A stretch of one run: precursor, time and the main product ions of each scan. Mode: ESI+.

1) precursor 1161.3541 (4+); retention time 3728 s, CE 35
Ion m/z: 695.4871; 770.9991; 827.9348; 886.5519; 935.9879; 937.0013; 1348.8427; 1349.4755; 1350.1005; 1384.5253; 1385.3280; 1434.4171; 1435.6725; 1626.5647
Relative: 28; 40; 24; 31; 25; 28; 49; 46; 38; 100; 46; 56; 65; 32

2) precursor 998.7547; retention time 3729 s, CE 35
Ion m/z: 625.0198; 685.5616; 781.0670; 787.9008; 796.2462; 810.3156; 853.8308; 861.0385; 867.4115; 914.6006; 915.4918; 917.0585; 917.8693; 948.4695
Relative: 16; 15; 49; 20; 16; 22; 17; 15; 37; 73; 26; 100; 34; 20

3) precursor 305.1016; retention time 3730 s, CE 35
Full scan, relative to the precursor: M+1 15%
Ion m/z: 202.9711
Relative: 100

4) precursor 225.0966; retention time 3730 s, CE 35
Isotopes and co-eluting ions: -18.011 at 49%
Ion m/z: 104.9386; 109.0660; 147.0485; 155.1011; 165.1237; 178.9299; 181.0780; 182.9905; 183.9877; 189.1227; 197.1130; 207.0002; 208.1430; 209.0157
Relative: 4; 4; 7; 3; 8; 15; 3; 7; 20; 10; 19; 100; 9; 24

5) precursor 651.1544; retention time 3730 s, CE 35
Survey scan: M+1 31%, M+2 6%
Ion m/z: 271.0350; 272.0354; 404.2571; 433.1520; 434.1547; 476.1413; 519.0294; 520.1974; 565.1762; 566.0920; 608.0719; 633.1450; 634.1943
Relative: 100; 74; 3; 4; 5; 4; 25; 86; 3; 6; 3; 3; 7

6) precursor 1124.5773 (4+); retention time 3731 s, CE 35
Ion m/z: 656.7966; 657.6561; 705.1770; 713.7894; 714.5531; 715.4634; 1024.0436; 1024.7310; 1062.0085; 1379.5375; 1380.1796; 1427.6254; 1535.0969; 1536.0857
Relative: 6; 8; 4; 14; 19; 6; 13; 8; 5; 6; 6; 7; 13; 100

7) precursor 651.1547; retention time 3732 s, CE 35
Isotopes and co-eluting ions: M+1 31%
Ion m/z: 271.0701; 433.0593; 475.1557; 519.0428; 565.1345; 633.2556
Relative: 100; 3; 3; 57; 6; 2

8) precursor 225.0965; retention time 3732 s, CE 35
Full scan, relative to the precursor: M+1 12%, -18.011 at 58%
Ion m/z: 100.0172; 122.9345; 147.0765; 163.0171; 165.0303; 167.0704; 179.0292; 183.0957; 183.9641; 189.0915; 197.1759; 206.9973; 208.1374; 209.0748
Relative: 4; 5; 10; 6; 14; 4; 18; 9; 16; 13; 24; 100; 12; 23

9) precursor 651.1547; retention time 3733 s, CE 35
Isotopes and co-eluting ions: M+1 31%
Ion m/z: 271.0380; 272.1855; 313.2632; 404.1154; 433.0616; 434.1823; 476.1034; 519.2825; 520.2128; 566.1064; 633.0972; 634.0565
Relative: 98; 100; 2; 5; 6; 4; 4; 34; 85; 12; 2; 3

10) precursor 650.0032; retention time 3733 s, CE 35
Ion m/z: 271.0565; 327.0966; 451.5126; 473.2928; 533.4125; 561.1683; 587.4047; 591.1792; 605.4255; 614.4891; 617.1962; 618.0699; 631.1525; 632.2722
Relative: 47; 12; 16; 16; 10; 18; 11; 23; 18; 14; 100; 33; 52; 27

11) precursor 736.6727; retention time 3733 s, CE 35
Ion m/z: 271.0983; 272.1356; 315.2897; 518.5942; 519.3496; 520.3610; 561.4483; 590.3605; 604.2738; 605.2747; 655.2813; 660.6104; 672.6401; 719.1273
Relative: 100; 46; 18; 32; 49; 34; 27; 27; 23; 33; 30; 18; 19; 51

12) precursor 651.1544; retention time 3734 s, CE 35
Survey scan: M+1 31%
Ion m/z: 271.0512; 403.1661; 433.1250; 475.0905; 519.1154; 565.0591
Relative: 100; 2; 4; 4; 64; 5

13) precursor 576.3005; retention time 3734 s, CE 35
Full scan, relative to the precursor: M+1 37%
Ion m/z: 175.1220; 203.2145; 221.2506; 256.8458; 320.6710; 338.9216; 395.0773; 495.0350; 523.2925; 541.1976; 545.0464; 557.0580; 558.5494; 566.6917
Relative: 12; 100; 10; 9; 39; 20; 56; 14; 8; 14; 13; 8; 34; 10

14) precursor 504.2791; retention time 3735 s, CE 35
Ion m/z: 163.1569; 309.2645; 324.0689; 343.2997; 363.2856; 374.3402; 439.2555; 444.7112; 455.0764; 458.0825; 468.9254; 486.2589; 487.1940; 488.2810
Relative: 16; 20; 42; 27; 23; 23; 20; 69; 23; 19; 58; 100; 60; 25

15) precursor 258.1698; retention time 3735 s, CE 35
Ion m/z: 240.2682; 241.0791
Relative: 12; 100

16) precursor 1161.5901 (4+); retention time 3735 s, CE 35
Ion m/z: 780.1239; 837.3688; 887.0641; 937.1510; 938.2415; 973.5129; 1349.0699; 1349.8539; 1385.4242; 1386.2960; 1435.6777; 1436.3378; 1485.6202; 1486.4891
Relative: 20; 37; 29; 50; 18; 59; 35; 100; 63; 18; 30; 20; 34; 23

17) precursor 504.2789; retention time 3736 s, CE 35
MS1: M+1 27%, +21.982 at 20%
Ion m/z: 221.1362; 308.9488; 323.0849; 325.1430; 330.9877; 372.1565; 381.2154; 434.7270; 455.2562; 457.8314; 468.7625; 473.2322; 486.2907; 487.2806
Relative: 17; 19; 24; 16; 20; 23; 32; 18; 27; 28; 55; 17; 41; 100

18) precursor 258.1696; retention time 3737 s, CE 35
Ion m/z: 223.0515; 240.9333
Relative: 2; 100

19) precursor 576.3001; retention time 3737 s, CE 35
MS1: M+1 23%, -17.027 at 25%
Ion m/z: 175.1563; 203.2033; 211.1229; 321.1730; 324.1085; 395.1721; 413.7089; 483.3958; 494.9927; 530.1256; 540.3047; 541.0334; 558.1309; 559.1346
Relative: 15; 100; 10; 22; 11; 85; 20; 17; 10; 13; 10; 12; 43; 14

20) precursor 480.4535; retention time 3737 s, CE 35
Ion m/z: 253.1100; 281.1519; 299.2744; 305.1399; 362.9194; 365.2436; 421.1956; 423.3658; 444.8717; 447.1680; 448.8965; 462.3003; 463.1629; 465.2677
Relative: 36; 28; 76; 24; 42; 21; 42; 43; 26; 23; 48; 74; 100; 24

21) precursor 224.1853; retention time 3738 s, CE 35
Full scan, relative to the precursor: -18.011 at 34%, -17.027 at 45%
Ion m/z: 165.1091; 178.0727; 180.0007; 182.9496; 196.0300; 200.8117; 205.9946; 207.0775; 208.0110; 209.9767
Relative: 2; 4; 3; 100; 4; 6; 10; 65; 27; 4

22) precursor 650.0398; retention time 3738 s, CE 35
Ion m/z: 270.9835; 301.2836; 420.3649; 483.4537; 519.1111; 560.2137; 590.0620; 602.4056; 605.2466; 613.4650; 617.2228; 618.1218; 631.3097; 632.2093
Relative: 31; 31; 23; 26; 22; 18; 34; 21; 27; 23; 100; 22; 66; 79

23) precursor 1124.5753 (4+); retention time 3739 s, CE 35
Ion m/z: 657.1078; 657.9064; 714.0974; 714.8589; 1024.4066; 1025.1981; 1379.9482; 1380.5946; 1427.4907; 1535.1244; 1535.7410; 1536.5560; 1537.3757; 1593.9126
Relative: 12; 8; 14; 28; 15; 9; 8; 11; 9; 5; 29; 100; 14; 7

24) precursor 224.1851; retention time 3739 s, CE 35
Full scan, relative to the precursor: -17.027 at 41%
Ion m/z: 165.0119; 178.0419; 182.8820; 196.0596; 200.9198; 203.0015; 206.0931; 207.0988; 208.0068; 210.0791
Relative: 4; 9; 100; 5; 5; 5; 17; 75; 39; 3

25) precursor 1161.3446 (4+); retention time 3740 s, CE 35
Ion m/z: 886.5322; 927.0946; 935.7881; 936.7816; 972.7297; 973.4005; 1348.8156; 1349.6942; 1350.6222; 1384.5082; 1385.6730; 1434.8146; 1437.1849; 1485.3661
Relative: 39; 19; 21; 41; 33; 19; 100; 34; 24; 20; 31; 49; 17; 18

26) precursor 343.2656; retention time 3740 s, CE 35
Ion m/z: 283.0013; 307.2274; 315.3112; 325.1724; 326.1332
Relative: 3; 6; 2; 100; 4

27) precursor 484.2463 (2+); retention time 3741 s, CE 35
Ion m/z: 264.0798; 315.1809; 335.0016; 336.1037; 393.6882; 403.1684; 421.9422; 448.1110; 465.9998; 466.7550; 474.9924; 545.4383; 804.3098; 805.3721
Relative: 15; 5; 6; 13; 10; 100; 4; 5; 6; 6; 17; 5; 8; 29

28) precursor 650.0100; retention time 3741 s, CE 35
Ion m/z: 221.1396; 271.1079; 357.3601; 379.0101; 430.9056; 433.3712; 501.8979; 537.9410; 605.2236; 606.0792; 616.9286; 618.1541; 631.2226; 632.1520
Relative: 10; 22; 9; 10; 10; 13; 9; 10; 18; 25; 27; 23; 100; 36

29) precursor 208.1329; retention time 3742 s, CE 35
Ion m/z: 106.9886; 130.9624; 148.9617; 166.0835; 167.0292; 190.1261
Relative: 27; 27; 100; 18; 3; 3

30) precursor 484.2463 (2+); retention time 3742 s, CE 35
Ion m/z: 261.2311; 264.1575; 336.2024; 358.2910; 394.3177; 403.2966; 404.4566; 466.2050; 467.0630; 475.5207; 545.2291; 805.3193; 806.4415
Relative: 2; 6; 3; 2; 4; 100; 5; 4; 3; 3; 10; 28; 2

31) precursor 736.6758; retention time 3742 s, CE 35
Ion m/z: 271.2295; 272.1465; 414.8326; 427.2497; 475.3763; 483.0588; 519.1933; 541.2507; 561.5761; 665.4803; 673.5817; 701.1935; 717.9962; 719.0977
Relative: 54; 43; 38; 44; 32; 22; 100; 40; 36; 39; 28; 24; 28; 38

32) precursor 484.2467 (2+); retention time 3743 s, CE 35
Ion m/z: 264.0263; 335.1608; 336.1268; 403.0708; 404.2969; 405.0622; 409.3508; 436.0419; 456.8637; 466.3108; 475.0128; 545.1841; 804.2941; 805.3791
Relative: 4; 6; 10; 100; 5; 3; 2; 2; 3; 12; 12; 3; 9; 30

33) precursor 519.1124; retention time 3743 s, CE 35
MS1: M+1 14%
Ion m/z: 271.0961; 433.1282; 475.1411; 501.1004
Relative: 100; 25; 4; 3

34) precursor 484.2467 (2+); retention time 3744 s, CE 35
Ion m/z: 261.0615; 264.1125; 394.1309; 403.3414; 466.3020; 467.3180; 475.1302; 475.8633; 545.1958; 805.3895; 806.2606
Relative: 3; 7; 3; 100; 7; 3; 4; 2; 9; 27; 5

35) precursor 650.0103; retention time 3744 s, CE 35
Ion m/z: 271.2971; 340.9959; 487.5955; 491.4808; 495.0869; 502.2545; 551.6647; 569.0254; 603.3133; 614.5293; 617.1440; 618.2704; 631.2905; 632.2307
Relative: 38; 18; 21; 33; 25; 18; 22; 25; 20; 24; 100; 62; 60; 86

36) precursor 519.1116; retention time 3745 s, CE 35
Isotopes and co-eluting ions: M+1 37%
Ion m/z: 271.0556; 433.0878; 475.0629; 501.1484
Relative: 100; 23; 4; 3

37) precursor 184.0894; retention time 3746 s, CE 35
Ion m/z: 69.9128; 87.0575; 99.9973; 105.0248; 111.8801; 129.8809; 138.0909; 139.9268; 142.9298; 147.9344; 155.9519; 162.8485; 164.7936; 165.9346
Relative: 3; 3; 3; 3; 5; 8; 6; 4; 17; 64; 6; 4; 3; 100

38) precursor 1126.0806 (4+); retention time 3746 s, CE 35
Ion m/z: 600.0836; 657.2407; 658.0681; 705.7405; 714.4727; 870.9449; 1024.2761; 1024.9050; 1379.8666; 1381.0764; 1427.6810; 1535.2557; 1536.0396; 1536.9438
Relative: 5; 17; 9; 7; 46; 7; 14; 20; 15; 6; 8; 10; 90; 100

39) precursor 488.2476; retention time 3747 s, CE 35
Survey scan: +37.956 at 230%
Ion m/z: 222.8203; 230.9066; 232.9814; 248.1424; 249.0318; 266.1093; 275.2843; 343.2744; 361.0754; 380.9956; 444.3124; 453.4140; 460.2227; 470.6994
Relative: 23; 100; 33; 25; 22; 31; 21; 25; 54; 33; 41; 21; 21; 36

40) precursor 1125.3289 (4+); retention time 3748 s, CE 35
Ion m/z: 656.5299; 657.3487; 705.0042; 713.6971; 714.4777; 1023.6704; 1024.4017; 1061.9907; 1379.6782; 1426.5042; 1428.9960; 1534.7407; 1535.6110; 1592.6519
Relative: 9; 9; 3; 17; 11; 13; 5; 7; 9; 3; 3; 17; 100; 5

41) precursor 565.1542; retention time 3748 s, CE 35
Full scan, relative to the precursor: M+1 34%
Ion m/z: 271.0324; 403.0551; 433.1336; 547.2491
Relative: 100; 4; 40; 3

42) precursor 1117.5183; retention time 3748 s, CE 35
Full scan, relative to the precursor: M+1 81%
Ion m/z: 677.4268; 703.5223; 807.3420; 824.2035; 825.2767; 867.5356; 879.4213; 937.3464; 955.2308; 987.2633; 1041.5166; 1099.4589
Relative: 11; 3; 3; 4; 78; 3; 4; 13; 100; 41; 3; 3

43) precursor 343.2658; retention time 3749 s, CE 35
Ion m/z: 255.1393; 307.1824; 314.3692; 315.3071; 325.2023
Relative: 2; 3; 3; 3; 100

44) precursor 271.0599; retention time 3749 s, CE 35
Ion m/z: 144.9335; 152.9927; 193.1343; 197.1800; 203.1322; 211.1261; 225.0228; 227.0935; 229.0452; 235.1000; 243.2005; 252.0295; 253.0823; 271.0579
Relative: 7; 36; 8; 6; 63; 10; 11; 5; 15; 7; 7; 7; 88; 100

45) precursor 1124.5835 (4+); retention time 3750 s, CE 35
Ion m/z: 600.4210; 656.6618; 657.6665; 713.5619; 714.3054; 715.2158; 1023.8503; 1024.5863; 1379.0050; 1426.8562; 1534.2306; 1535.0460; 1535.9135; 1592.5455
Relative: 9; 14; 13; 20; 34; 8; 28; 15; 12; 7; 11; 95; 100; 12

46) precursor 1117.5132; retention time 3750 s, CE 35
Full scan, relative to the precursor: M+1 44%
Ion m/z: 645.4370; 677.4061; 703.3315; 807.3560; 825.3010; 865.3658; 873.4906; 879.3414; 937.2367; 955.2493; 987.2654; 1041.3560
Relative: 4; 12; 2; 4; 77; 2; 3; 4; 9; 100; 43; 5

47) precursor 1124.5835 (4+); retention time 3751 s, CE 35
Ion m/z: 657.0481; 705.0502; 713.5612; 714.4402; 870.5244; 1024.1726; 1062.0317; 1379.5931; 1380.2771; 1427.7146; 1535.0259; 1535.9198; 1536.8230; 1593.0028
Relative: 13; 8; 14; 25; 4; 17; 4; 15; 5; 8; 37; 100; 7; 8

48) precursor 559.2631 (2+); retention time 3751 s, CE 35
Ion m/z: 287.1817; 307.4283; 311.3517; 353.2900; 427.2559; 468.8851; 469.5061; 477.7233; 478.3384; 527.2699; 540.6846; 541.3622; 648.2054; 649.3699
Relative: 7; 7; 8; 7; 9; 26; 15; 100; 85; 14; 20; 34; 7; 20

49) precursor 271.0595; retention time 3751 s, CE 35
Ion m/z: 120.9508; 152.9937; 187.2147; 193.0115; 197.0883; 203.0126; 207.0199; 211.0965; 225.1320; 229.1388; 239.1848; 241.1256; 243.2534; 253.0119
Relative: 6; 43; 6; 8; 5; 56; 5; 9; 9; 20; 11; 6; 15; 100

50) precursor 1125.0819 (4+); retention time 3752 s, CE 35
Ion m/z: 656.5856; 657.4133; 713.5764; 714.5634; 869.8149; 1023.7249; 1378.8745; 1427.8582; 1534.5842; 1535.2188; 1535.8705; 1536.7015; 1592.1351; 1592.8556
Relative: 21; 14; 38; 20; 14; 30; 26; 11; 70; 100; 86; 13; 10; 12

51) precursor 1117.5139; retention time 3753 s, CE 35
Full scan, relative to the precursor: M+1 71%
Ion m/z: 677.2438; 678.3895; 808.4061; 825.2494; 826.3506; 880.5310; 937.5909; 938.4872; 955.8414; 956.5215; 987.2908; 988.3013; 1042.4692; 1100.4512
Relative: 5; 11; 3; 27; 86; 7; 4; 15; 56; 100; 7; 53; 6; 4

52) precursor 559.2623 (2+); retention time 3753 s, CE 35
Ion m/z: 215.0748; 352.8462; 383.0711; 469.0274; 471.4896; 477.9878; 498.8143; 501.2137; 518.8727; 532.1114; 540.6866; 541.3052; 549.7612; 723.0886
Relative: 6; 10; 5; 16; 6; 100; 7; 7; 6; 14; 8; 18; 5; 10

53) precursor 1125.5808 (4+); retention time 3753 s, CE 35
Ion m/z: 656.6849; 657.4708; 704.9185; 714.1942; 714.8418; 1024.1809; 1062.2405; 1379.2328; 1379.8898; 1427.7068; 1534.6229; 1535.2318; 1536.0757; 1592.3171
Relative: 8; 15; 6; 31; 7; 21; 5; 11; 7; 7; 10; 48; 100; 6

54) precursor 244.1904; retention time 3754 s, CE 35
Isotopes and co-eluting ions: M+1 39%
Ion m/z: 226.1464
Relative: 100

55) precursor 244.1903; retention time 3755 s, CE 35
Ion m/z: 226.0993
Relative: 100

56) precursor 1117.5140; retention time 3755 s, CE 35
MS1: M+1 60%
Ion m/z: 677.3049; 678.4356; 704.5514; 825.3611; 826.3367; 880.3792; 937.5985; 938.5081; 955.3081; 956.3483; 987.4614; 988.3507; 1042.3079
Relative: 3; 8; 3; 25; 70; 3; 2; 7; 21; 100; 15; 40; 4

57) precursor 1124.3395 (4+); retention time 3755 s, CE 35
Ion m/z: 599.3380; 656.0337; 657.1283; 713.6797; 714.3680; 869.3036; 1023.6079; 1024.3265; 1379.2595; 1427.7035; 1428.8514; 1534.6154; 1535.5078; 1592.3556
Relative: 7; 5; 24; 19; 16; 5; 10; 7; 10; 6; 6; 66; 100; 7

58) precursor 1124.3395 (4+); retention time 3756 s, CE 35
Ion m/z: 599.8684; 656.1863; 657.0343; 713.5206; 714.3816; 869.9957; 1023.1831; 1024.0050; 1061.6650; 1378.6561; 1534.3156; 1535.1842; 1535.9453; 1591.3048
Relative: 18; 12; 23; 38; 31; 19; 13; 13; 12; 26; 100; 97; 19; 15

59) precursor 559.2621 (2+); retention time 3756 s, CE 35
Ion m/z: 271.4826; 353.0855; 469.3271; 470.0501; 478.2708; 479.2902; 499.4249; 541.2810; 649.0267; 723.4076; 955.2518
Relative: 2; 7; 17; 2; 100; 2; 3; 12; 3; 6; 2

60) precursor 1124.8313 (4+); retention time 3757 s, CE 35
Ion m/z: 599.8966; 656.8818; 713.2083; 714.0031; 714.9992; 869.8141; 1023.2579; 1024.0956; 1378.8821; 1426.6215; 1533.6670; 1534.6213; 1535.4210; 1536.3175
Relative: 8; 16; 25; 28; 15; 10; 26; 21; 20; 8; 25; 100; 73; 9

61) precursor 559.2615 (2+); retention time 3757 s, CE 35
Ion m/z: 353.2592; 469.2672; 478.1810; 478.8597; 479.7203; 520.5880; 522.9929; 532.4092; 541.1972; 542.2707; 550.3505; 649.4271; 723.2277; 955.4545
Relative: 7; 16; 100; 4; 3; 6; 3; 4; 11; 3; 4; 4; 6; 4

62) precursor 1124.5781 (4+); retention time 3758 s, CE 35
Ion m/z: 591.0110; 657.0292; 704.5690; 713.3629; 714.3787; 999.8173; 1023.1093; 1023.9590; 1061.9142; 1425.7825; 1534.0211; 1534.9034; 1536.0424; 1592.1918
Relative: 5; 19; 9; 25; 16; 5; 17; 8; 17; 8; 53; 100; 15; 5

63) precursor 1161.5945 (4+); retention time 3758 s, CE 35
Ion m/z: 837.1837; 936.7482; 937.4750; 938.3191; 972.8461; 973.8292; 1348.9375; 1349.6063; 1350.3434; 1384.6550; 1385.7666; 1435.4786; 1485.2825; 1486.0631
Relative: 34; 32; 34; 13; 84; 31; 33; 100; 22; 35; 39; 38; 31; 13

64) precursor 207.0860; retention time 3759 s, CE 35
Ion m/z: 68.9667; 88.8776; 111.0388; 128.9110; 133.0544; 145.1213; 146.9155; 150.9925; 161.0087; 165.0766; 175.9857; 177.0878; 179.0175; 188.9629
Relative: 6; 19; 6; 16; 36; 25; 20; 81; 7; 4; 14; 8; 13; 100

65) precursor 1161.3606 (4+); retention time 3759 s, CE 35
Ion m/z: 836.8811; 886.9990; 937.6368; 972.6487; 973.5535; 1348.9403; 1349.7129; 1384.7281; 1385.6810; 1434.6603; 1435.7162; 1485.0524; 1485.7679; 1626.9988
Relative: 20; 72; 56; 52; 36; 100; 68; 42; 37; 34; 47; 24; 39; 30

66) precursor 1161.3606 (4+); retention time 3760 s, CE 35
Ion m/z: 837.1876; 886.8969; 936.6316; 937.4430; 973.0345; 974.0045; 1348.9452; 1349.8256; 1385.5061; 1435.6398; 1436.8589; 1485.0271; 1485.8910; 1542.7488
Relative: 42; 22; 22; 37; 81; 45; 89; 100; 66; 45; 20; 18; 20; 22

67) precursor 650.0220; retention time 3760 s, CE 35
Ion m/z: 271.3220; 394.3921; 485.9625; 487.0152; 519.4254; 567.7785; 568.4997; 575.6282; 577.8149; 605.2963; 617.2836; 618.2752; 631.3565; 632.3986
Relative: 11; 11; 9; 29; 8; 72; 39; 10; 11; 23; 100; 24; 48; 15

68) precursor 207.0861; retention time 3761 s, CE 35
Ion m/z: 89.0169; 110.9317; 128.8991; 133.0363; 145.0088; 146.9450; 150.9952; 161.0737; 165.0642; 174.9623; 176.0654; 177.0099; 179.0428; 189.0400
Relative: 19; 7; 16; 42; 31; 19; 84; 5; 6; 4; 8; 6; 10; 100

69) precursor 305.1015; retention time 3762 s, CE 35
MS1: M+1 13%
Ion m/z: 202.9741
Relative: 100

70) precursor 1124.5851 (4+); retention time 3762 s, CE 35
Ion m/z: 647.5485; 704.4510; 713.4472; 714.2343; 1023.4137; 1024.4841; 1061.9093; 1106.4690; 1378.6144; 1502.8641; 1534.3740; 1535.3403; 1535.9703; 1591.1904
Relative: 6; 7; 30; 22; 25; 14; 13; 5; 16; 5; 100; 24; 6; 6

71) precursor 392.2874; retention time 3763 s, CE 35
Ion m/z: 148.9827; 149.9641; 167.0826; 167.8973; 225.9857; 276.0323; 278.9210; 279.9467; 314.8292; 343.0363; 356.9994; 374.2635; 375.1281; 383.1121
Relative: 100; 53; 26; 15; 10; 10; 15; 14; 9; 13; 18; 46; 31; 8

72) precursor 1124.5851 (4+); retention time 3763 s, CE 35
Ion m/z: 599.9553; 657.0952; 713.8801; 714.6025; 870.2214; 1023.9725; 1024.5989; 1062.5538; 1379.3468; 1380.2697; 1427.7051; 1535.5289; 1536.4066; 1537.5099
Relative: 7; 24; 16; 41; 7; 12; 12; 7; 7; 9; 8; 84; 100; 7

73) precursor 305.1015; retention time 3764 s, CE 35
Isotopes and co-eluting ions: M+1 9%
Ion m/z: 202.9503
Relative: 100

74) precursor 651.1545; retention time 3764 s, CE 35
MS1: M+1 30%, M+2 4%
Ion m/z: 271.0559; 272.1018; 403.9902; 433.1081; 434.1409; 475.9269; 502.2327; 519.0754; 520.0213; 565.4890; 566.1888; 608.1495; 633.8872
Relative: 100; 81; 2; 3; 6; 4; 3; 25; 91; 4; 6; 3; 9

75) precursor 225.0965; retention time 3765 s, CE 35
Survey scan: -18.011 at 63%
Ion m/z: 104.9856; 109.0147; 147.0932; 162.7984; 165.0751; 179.0762; 182.9617; 183.9465; 189.1429; 196.9980; 204.1590; 207.0228; 208.2540; 209.0517
Relative: 4; 4; 8; 4; 19; 16; 5; 23; 14; 20; 4; 100; 9; 17

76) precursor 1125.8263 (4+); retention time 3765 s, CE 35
Ion m/z: 648.3536; 657.0902; 657.8683; 705.3287; 714.0895; 714.9482; 870.3801; 1024.3120; 1380.0037; 1380.8694; 1535.1738; 1535.8093; 1536.5201; 1593.4493
Relative: 10; 15; 11; 10; 49; 20; 9; 34; 21; 10; 37; 90; 100; 13

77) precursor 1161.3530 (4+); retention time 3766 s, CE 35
Ion m/z: 837.1738; 886.5265; 936.4473; 937.2957; 972.1392; 973.0096; 1348.3136; 1349.3563; 1350.2727; 1385.0782; 1434.9747; 1435.8068; 1484.9597; 1485.7688
Relative: 26; 28; 13; 15; 16; 61; 29; 100; 25; 33; 42; 21; 21; 13

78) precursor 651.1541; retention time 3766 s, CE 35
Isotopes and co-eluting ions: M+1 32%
Ion m/z: 271.0468; 403.2109; 433.1260; 475.1192; 519.1888; 565.1732; 633.0210
Relative: 100; 2; 4; 3; 61; 6; 2

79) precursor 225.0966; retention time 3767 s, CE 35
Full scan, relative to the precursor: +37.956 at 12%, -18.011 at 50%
Ion m/z: 104.9568; 147.1044; 154.9038; 165.0171; 167.0276; 179.0076; 182.9860; 183.9305; 189.0939; 195.0144; 197.0929; 207.0974; 208.1885; 209.0307
Relative: 3; 7; 3; 12; 5; 16; 11; 20; 11; 3; 17; 100; 8; 25

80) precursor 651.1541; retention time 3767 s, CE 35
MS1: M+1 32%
Ion m/z: 271.0798; 272.0597; 404.1531; 433.7964; 434.4073; 476.1881; 519.1430; 520.1006; 566.0460; 633.3272; 634.3199
Relative: 100; 77; 2; 6; 6; 5; 24; 72; 8; 3; 6

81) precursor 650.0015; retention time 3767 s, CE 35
Ion m/z: 271.0815; 371.2073; 487.0524; 501.2777; 516.3464; 568.1107; 586.9859; 589.1999; 605.3451; 613.9864; 617.1497; 618.2246; 631.2227; 632.2606
Relative: 27; 22; 37; 15; 14; 100; 14; 16; 23; 14; 88; 30; 81; 55

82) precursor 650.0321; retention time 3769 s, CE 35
Ion m/z: 270.9836; 484.4784; 486.8618; 516.8898; 525.2707; 568.0309; 568.8254; 589.2997; 603.2826; 605.5970; 617.1960; 618.0695; 631.4801; 632.3039
Relative: 48; 26; 38; 23; 21; 100; 27; 24; 22; 79; 68; 42; 39; 38

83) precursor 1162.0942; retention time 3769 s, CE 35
Ion m/z: 630.7101; 780.2042; 781.0789; 837.3036; 886.5992; 887.5768; 916.3768; 923.4586; 936.7460; 937.5391; 949.4729; 964.1029; 972.8116; 973.7633
Relative: 21; 35; 16; 27; 21; 79; 33; 16; 15; 100; 20; 19; 74; 97

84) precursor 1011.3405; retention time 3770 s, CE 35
Ion m/z: 313.1718; 394.8828; 519.1364; 559.1576; 563.3567; 599.2812; 737.4059; 763.1219; 811.6124; 831.7070; 837.6538; 847.1594; 967.3361; 993.6080
Relative: 18; 8; 100; 22; 8; 22; 10; 27; 16; 14; 8; 30; 18; 14

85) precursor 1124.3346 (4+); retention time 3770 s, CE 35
Ion m/z: 448.8184; 600.1489; 612.0295; 655.5350; 696.8517; 713.2251; 714.4240; 868.5560; 869.4241; 1377.9144; 1426.1648; 1533.3744; 1534.4972; 1535.4811
Relative: 11; 9; 13; 12; 20; 34; 35; 13; 17; 17; 10; 72; 100; 38

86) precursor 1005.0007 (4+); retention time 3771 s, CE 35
Ion m/z: 681.8998; 824.1660; 843.4094; 868.0190; 918.2998; 923.6648; 931.6816; 984.9833; 986.0911; 1045.5244; 1079.1401; 1130.5371; 1169.0453; 1214.8453
Relative: 28; 19; 100; 20; 19; 19; 18; 17; 27; 20; 18; 18; 62; 19

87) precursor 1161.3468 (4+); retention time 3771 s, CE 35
Ion m/z: 780.0250; 837.1219; 886.8557; 937.5018; 973.2817; 974.0522; 1348.9049; 1349.9030; 1350.8960; 1384.9591; 1385.9060; 1436.0842; 1485.7450; 1542.5735
Relative: 17; 17; 23; 26; 46; 19; 28; 100; 21; 16; 23; 50; 15; 19

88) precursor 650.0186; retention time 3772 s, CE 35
Ion m/z: 271.2331; 484.0675; 487.2479; 568.9467; 603.7610; 605.2194; 605.8619; 606.4636; 613.3152; 614.6357; 617.4371; 618.3984; 630.9733; 631.9885
Relative: 38; 22; 20; 34; 21; 74; 21; 33; 74; 34; 68; 23; 83; 100

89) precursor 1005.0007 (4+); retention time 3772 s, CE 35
Ion m/z: 442.2770; 513.8126; 591.5814; 681.3707; 843.3640; 868.0457; 887.0789; 918.4635; 986.8828; 1080.9879; 1130.5231; 1142.2793; 1227.8109; 1520.7594
Relative: 31; 20; 30; 100; 82; 46; 18; 34; 21; 36; 42; 41; 60; 18

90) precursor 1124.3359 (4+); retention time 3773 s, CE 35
Ion m/z: 500.6061; 600.1935; 656.1937; 704.2424; 712.8735; 713.8727; 802.4085; 1023.6338; 1378.1920; 1428.7084; 1533.9266; 1534.9969; 1591.9310; 1637.2137
Relative: 18; 17; 9; 16; 26; 12; 12; 31; 10; 9; 91; 100; 37; 9

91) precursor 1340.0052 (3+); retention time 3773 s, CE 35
Ion m/z: 628.8671; 777.0415; 1045.1440; 1215.1654; 1371.2332; 1372.0137; 1384.3754; 1420.6165; 1421.4923; 1422.5836; 1478.4984; 1621.6576; 1634.8026; 1753.4451
Relative: 6; 12; 8; 9; 49; 19; 5; 6; 27; 6; 72; 100; 12; 8

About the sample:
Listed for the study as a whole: Petroselinum crispum, blank sample
Acquired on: LTQ-FT (Thermo Fisher Scientific)
Sample: treatment: greenhouse grown, 15N labeled; tissue: shoot; cultivar: Paramount; organism: Petroselinum crispum
Dataset: LC-MS analysis of parsley
